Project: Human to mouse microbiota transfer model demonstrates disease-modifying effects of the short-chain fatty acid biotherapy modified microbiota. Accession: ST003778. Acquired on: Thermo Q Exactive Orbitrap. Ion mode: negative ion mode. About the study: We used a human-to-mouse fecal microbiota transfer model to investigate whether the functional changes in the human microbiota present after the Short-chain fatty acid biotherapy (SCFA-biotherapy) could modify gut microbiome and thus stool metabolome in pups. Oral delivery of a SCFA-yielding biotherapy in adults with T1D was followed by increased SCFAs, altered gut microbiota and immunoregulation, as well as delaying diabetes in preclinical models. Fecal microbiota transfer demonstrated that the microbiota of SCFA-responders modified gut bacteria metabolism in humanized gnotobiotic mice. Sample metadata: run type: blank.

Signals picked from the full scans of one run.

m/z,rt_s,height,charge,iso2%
451.295,996,3.4e4,-,-
337.819,996,3.3e4,-,-
618.648,997,6.2e4,-,-
598.730,997,5.2e4,-,-
696.615,997,7.9e4,-,-
130.975,997,7.6e4,-,-
742.645,997,4.9e4,-,-
450.759,997,4.8e4,-,-
182.939,997,4.2e4,-,-
217.919,997,4.1e4,-,-
570.732,997,3.5e4,-,-
115.975,998,5.4e4,-,-
159.965,998,3.6e4,-,-
416.763,999,1.3e5,-,-
514.712,999,8.9e4,-,-
539.729,999,7.9e4,-,-
174.950,999,6.6e4,-,-
760.619,999,5.7e4,-,-
154.051,999,5.1e4,-,-
736.639,999,4.7e4,-,-
228.205,999,4.2e4,-,-
220.878,999,3.5e4,-,-
474.723,1000,1.4e5,-,-
160.931,1000,1.0e5,-,-
183.965,1000,8.2e4,-,-
238.898,1000,7.3e4,-,-
176.910,1000,5.9e4,-,-
679.501,1000,5.7e4,-,-
734.573,1000,5.4e4,-,-
577.684,1000,4.8e4,-,-
266.914,1000,3.5e4,-,-
239.886,1000,3.3e4,-,-
528.740,1001,5.3e4,-,-
205.160,1001,4.5e4,-,-
199.134,1001,3.7e4,-,-
552.677,1001,3.6e4,-,-
459.749,1001,3.4e4,-,-
392.774,1002,1.4e5,-,-
174.915,1002,1.4e5,-,-
184.929,1002,1.2e5,-,-
140.939,1002,1.1e5,-,-
498.707,1002,9.7e4,-,-
385.234,1002,8.8e4,-,-
574.679,1002,8.4e4,-,-
240.857,1002,7.3e4,-,-
119.035,1002,5.1e4,-,-
559.703,1002,4.9e4,-,-
112.040,1002,4.2e4,-,-
550.721,1002,3.5e4,-,-
400.815,1003,1.2e5,-,-
512.684,1003,1.1e5,-,-
98.949,1003,7.1e4,-,-
90.936,1003,6.3e4,-,-
172.909,1003,4.8e4,-,-
144.981,1003,4.1e4,-,-
111.020,1003,4.0e4,-,-
160.963,1004,1.4e5,-,-
235.121,1004,7.0e4,-,-
337.821,1004,5.8e4,-,-
712.589,1004,5.0e4,-,-
644.687,1004,4.8e4,-,-
527.205,1004,3.7e4,-,-
172.881,1004,3.4e4,-,-
160.975,1005,1.3e5,-,-
221.890,1005,7.8e4,-,-
489.752,1005,6.2e4,-,-
139.958,1005,4.5e4,-,-
150.947,1005,4.4e4,-,-
135.045,1005,4.0e4,-,-
95.976,1005,3.4e4,-,-
354.818,1006,1.3e5,-,-
133.014,1006,1.0e5,-,-
362.860,1006,6.0e4,-,-
384.841,1006,5.9e4,-,-
394.806,1006,5.2e4,-,-
284.886,1006,5.1e4,-,-
260.920,1006,4.0e4,-,-
128.072,1006,4.0e4,-,-
736.574,1006,4.0e4,-,-
299.864,1006,3.7e4,-,-
144.954,1007,1.2e5,-,-
278.851,1007,1.2e5,-,-
322.842,1007,1.2e5,-,-
422.797,1007,1.0e5,-,-
400.789,1007,7.4e4,-,-
394.773,1007,5.9e4,-,-
139.995,1007,5.3e4,-,-
179.929,1007,5.1e4,-,-
222.924,1007,4.1e4,-,-
91.022,1007,3.9e4,-,-
197.118,1007,3.7e4,-,-
536.731,1008,1.4e5,-,-
658.665,1008,1.2e5,-,-
453.334,1008,7.6e4,-,-
296.849,1008,7.6e4,-,-
622.710,1008,6.7e4,-,-
618.648,1008,6.0e4,-,-
139.987,1008,4.4e4,-,-
577.684,1008,3.9e4,-,-
104.035,1008,3.9e4,-,-
443.771,1008,3.4e4,-,-
294.825,1009,1.1e5,-,-
547.717,1009,6.6e4,-,-
522.753,1009,5.9e4,-,-
482.798,1009,5.0e4,-,-
312.853,1009,4.3e4,-,-
774.589,1009,3.6e4,-,-
239.862,1009,3.6e4,-,-
666.657,1009,3.5e4,-,-
558.707,1010,1.4e5,-,-
212.906,1010,7.9e4,-,-
509.726,1010,5.4e4,-,-
115.004,1010,5.1e4,-,-
450.760,1010,4.1e4,-,-
554.673,1010,3.9e4,-,-
242.895,1011,1.1e5,-,-
636.685,1011,9.2e4,-,-
598.659,1011,7.5e4,-,-
141.979,1011,5.4e4,-,-
501.737,1011,3.8e4,-,-
141.019,1011,3.6e4,-,-
256.860,1012,1.2e5,-,-
134.926,1012,1.1e5,-,-
432.737,1012,9.5e4,-,-
98.949,1012,8.1e4,-,-
660.660,1012,6.4e4,-,-
612.637,1012,6.3e4,-,-
123.980,1012,5.6e4,-,-
119.050,1012,5.0e4,-,-
194.937,1012,4.7e4,-,-
223.798,1012,4.3e4,-,-
140.971,1012,3.5e4,-,-
489.231,1012,1.0e5,-,-
720.665,1012,7.3e4,-,-
796.571,1012,6.8e4,-,-
638.685,1012,5.9e4,-,-
194.908,1012,5.7e4,-,-
514.679,1012,5.6e4,-,-
540.728,1012,5.0e4,-,-
183.935,1012,4.9e4,-,-
531.743,1012,4.7e4,-,-
256.871,1012,4.6e4,-,-
451.361,1012,4.5e4,-,-
378.770,1012,4.4e4,-,-
239.140,1012,4.2e4,-,-
135.031,1012,4.1e4,-,-
220.878,1012,3.8e4,-,-
161.945,1013,7.2e4,-,-
640.685,1013,5.3e4,-,-
484.763,1013,4.1e4,-,-
856.510,1013,4.1e4,-,-
426.796,1013,4.0e4,-,-
678.639,1013,3.6e4,-,-
258.893,1013,3.5e4,-,-
124.001,1013,3.3e4,-,-
236.105,1014,1.2e5,-,-
134.970,1014,1.0e5,-,-
674.636,1014,9.0e4,-,-
156.066,1014,5.7e4,-,-
382.843,1015,1.4e5,-,-
596.662,1015,1.4e5,-,-
160.927,1015,1.3e5,-,-
160.975,1015,1.2e5,-,-
578.717,1015,6.4e4,-,-
698.614,1015,6.0e4,-,-
566.700,1015,5.6e4,-,-
136.923,1015,5.1e4,-,-
356.817,1015,3.9e4,-,-
256.896,1016,1.1e5,-,-
198.898,1016,7.0e4,-,-
576.679,1016,4.9e4,-,-
159.965,1016,4.1e4,-,-
459.749,1016,4.0e4,-,-
742.645,1017,5.6e4,-,-
107.934,1017,4.6e4,-,-
204.939,1017,4.2e4,-,-
98.025,1017,3.9e4,-,-
116.968,1018,1.4e5,-,-
162.940,1018,4.8e4,-,-
469.742,1018,4.3e4,-,-
440.771,1018,4.3e4,-,-
579.717,1018,4.3e4,-,-
144.067,1018,3.4e4,-,-
632.696,1018,3.3e4,-,-
842.598,1018,3.3e4,-,-
498.773,1019,9.3e4,-,-
460.748,1019,7.8e4,-,-
634.622,1019,7.1e4,-,-
98.949,1019,7.1e4,-,-
228.205,1019,4.2e4,-,-
712.591,1019,4.2e4,-,-
577.684,1019,3.3e4,-,-
261.909,1020,6.2e4,-,-
444.771,1020,4.5e4,-,-
167.057,1020,3.7e4,-,-
720.597,1020,3.6e4,-,-
174.922,1020,3.6e4,-,-
535.290,1020,3.4e4,-,-
490.305,1021,1.0e5,-,-
96.989,1021,1.0e5,-,-
119.035,1021,4.1e4,-,-
519.716,1021,3.9e4,-,-
138.056,1021,3.6e4,-,-
143.071,1021,3.4e4,-,-
116.942,1022,1.2e5,-,-
220.147,1022,6.7e4,-,-
666.658,1022,4.3e4,-,-
138.970,1022,3.9e4,-,-
160.922,1023,7.6e4,-,-
160.931,1023,7.2e4,-,-
497.739,1023,5.1e4,-,-
840.534,1023,4.8e4,-,-
158.950,1023,3.7e4,-,-
114.902,1023,3.3e4,-,-
117.955,1024,8.3e4,-,-
682.634,1024,5.0e4,-,-
609.683,1024,4.9e4,-,-
266.010,1024,4.1e4,-,-
741.497,1025,1.3e5,-,-
792.615,1025,4.6e4,-,-
644.686,1025,4.6e4,-,-
440.770,1025,3.7e4,-,-
205.159,1025,3.5e4,-,-
250.145,1025,3.4e4,-,-
642.688,1026,8.5e4,-,-
160.927,1026,8.3e4,-,-
538.728,1026,7.9e4,-,-
190.882,1026,4.5e4,-,-
87.045,1026,3.9e4,-,-
125.036,1026,3.8e4,-,-
527.205,1026,3.4e4,-,-
160.967,1027,7.2e4,-,-
297.243,1027,4.2e4,-,-
501.739,1027,4.2e4,-,-
490.750,1027,5.6e4,-,-
818.553,1027,4.3e4,-,-
586.701,1027,4.2e4,-,-
562.703,1028,4.5e4,-,-
742.498,1028,4.5e4,-,-
136.923,1028,3.9e4,-,-
601.693,1028,3.7e4,-,-
111.020,1028,3.3e4,-,-
680.638,1029,9.3e4,-,-
559.704,1029,4.7e4,-,-
742.647,1029,3.9e4,-,-
212.834,1029,3.3e4,-,-
160.971,1030,9.8e4,-,-
764.620,1030,4.9e4,-,-
509.729,1031,4.4e4,-,-
116.976,1032,6.3e4,-,-
172.909,1032,3.4e4,-,-
561.707,1033,5.2e4,-,-
253.217,1033,4.9e4,-,-
489.752,1033,4.4e4,-,-
214.833,1033,4.0e4,-,-
378.797,1034,6.2e4,-,-
531.740,1034,4.2e4,-,-
168.050,1034,3.8e4,-,-
96.985,1036,4.2e4,-,-
542.730,1037,1.0e5,1,-
476.749,1037,5.2e4,-,-
720.595,1037,3.4e4,-,-
558.700,1038,8.8e4,-,-
381.802,1038,4.1e4,-,-
503.742,1039,4.1e4,-,-
512.730,1039,3.5e4,-,-
582.683,1040,5.5e4,-,-
450.760,1040,4.6e4,-,-
478.749,1040,4.4e4,-,-
511.729,1040,4.3e4,-,-
239.140,1040,3.9e4,-,-
154.087,1040,3.6e4,-,-
104.035,1041,3.3e4,-,-
564.711,1042,1.1e5,-,-
431.779,1042,3.6e4,-,-
611.681,1042,3.5e4,-,-
116.944,1043,1.2e5,-,-
160.923,1043,6.7e4,-,-
100.973,1043,4.8e4,-,-
493.753,1043,3.8e4,-,-
542.722,1044,8.0e4,-,-
702.623,1044,6.4e4,-,-
116.953,1044,5.9e4,-,-
686.648,1044,4.9e4,-,-
581.684,1044,3.8e4,-,-
94.969,1044,4.6e4,-,-
664.661,1045,7.8e4,-,-
262.878,1045,4.4e4,-,-
443.773,1045,3.7e4,-,-
824.560,1045,3.5e4,-,-
444.771,1046,4.9e4,-,-
94.991,1046,4.8e4,-,-
566.710,1046,4.2e4,-,-
94.987,1046,3.9e4,-,-
435.783,1046,3.6e4,-,-
116.974,1047,8.4e4,-,-
453.768,1047,4.4e4,-,-
553.718,1047,4.2e4,-,-
501.737,1047,3.5e4,-,-
492.748,1047,3.3e4,-,-
620.674,1048,3.6e4,-,-
482.763,1049,1.2e5,-,-
384.814,1049,4.6e4,-,-
545.730,1049,4.2e4,-,-
445.779,1049,3.9e4,-,-
460.773,1050,6.4e4,-,-
459.758,1050,3.7e4,-,-
484.759,1051,7.2e4,-,-
786.596,1051,3.9e4,-,-
390.803,1051,3.3e4,-,-
462.770,1052,5.5e4,-,-
495.754,1052,4.1e4,-,-
550.736,1052,3.7e4,-,-
373.815,1053,7.0e4,-,-
526.752,1053,6.6e4,-,-
698.652,1053,3.6e4,-,-
116.953,1054,5.2e4,-,-
427.797,1054,4.5e4,-,-
328.849,1054,3.3e4,-,-
320.834,1055,9.9e4,-,-
434.785,1055,5.8e4,-,-
546.729,1055,3.5e4,-,-
423.791,1056,4.6e4,-,-
626.714,1056,4.4e4,-,-
420.782,1056,3.7e4,-,-
365.828,1057,7.1e4,-,-
576.716,1057,4.0e4,-,-
496.763,1057,3.3e4,-,-
382.817,1058,1.2e5,-,-
454.782,1058,5.0e4,-,-
428.795,1058,4.4e4,-,-
588.725,1058,4.0e4,-,-
648.684,1059,7.6e4,-,-
362.821,1059,7.6e4,-,-
670.673,1059,4.8e4,-,-
240.922,1059,4.4e4,-,-
383.814,1059,3.3e4,-,-
548.737,1060,9.7e4,1,-
448.789,1060,9.3e4,-,-
526.745,1060,7.5e4,1,-
531.254,1060,6.0e4,-,-
393.812,1060,5.6e4,-,-
378.829,1060,4.8e4,-,-
487.767,1060,4.4e4,-,-
266.914,1060,3.8e4,-,-
479.779,1061,4.5e4,-,-
529.755,1061,3.7e4,-,-
568.732,1061,3.6e4,-,-
754.648,1061,3.3e4,-,-
533.252,1062,6.1e4,-,-
404.807,1062,5.8e4,-,-
504.753,1062,4.1e4,-,-
429.805,1062,3.5e4,-,-
368.838,1063,4.2e4,-,-
468.785,1063,7.1e4,-,-
654.700,1063,4.8e4,-,-
443.786,1063,3.8e4,-,-
446.793,1064,7.3e4,-,-
537.742,1064,3.6e4,-,-
354.833,1065,6.2e4,-,-
490.774,1065,3.5e4,-,-
571.741,1065,3.4e4,-,-
304.859,1066,9.8e4,-,-
466.789,1066,8.8e4,-,-
418.811,1066,5.9e4,-,-
488.778,1066,4.9e4,-,-
288.897,1066,3.6e4,-,-
521.767,1066,3.5e4,-,-
532.762,1067,8.2e4,-,-
432.815,1067,7.1e4,-,-
496.766,1067,3.4e4,-,-
510.770,1068,8.2e4,1,-
322.871,1068,6.5e4,-,-
560.742,1068,4.5e4,-,-
435.799,1068,4.4e4,-,-
478.783,1068,3.8e4,-,-
449.801,1068,3.7e4,-,-
396.821,1068,3.5e4,-,-
427.811,1069,6.2e4,-,-
438.807,1069,5.2e4,-,-
385.824,1070,5.8e4,-,-
632.711,1070,5.8e4,1,-
415.802,1070,5.8e4,-,-
460.800,1070,4.5e4,-,-
457.789,1070,3.8e4,-,-
444.798,1071,8.3e4,1,-
374.830,1071,5.8e4,-,-
421.819,1071,3.7e4,-,-
138.056,1071,3.7e4,-,-
272.887,1071,3.6e4,-,-
94.987,1071,3.3e4,-,-
293.865,1072,6.2e4,-,-
126.905,1072,4.9e4,-,-
638.726,1072,4.4e4,-,-
346.845,1073,9.9e4,-,-
357.841,1073,8.9e4,-,-
360.850,1073,4.8e4,-,-
616.736,1073,4.6e4,-,-
321.848,1073,4.1e4,-,-
471.793,1073,4.1e4,-,-
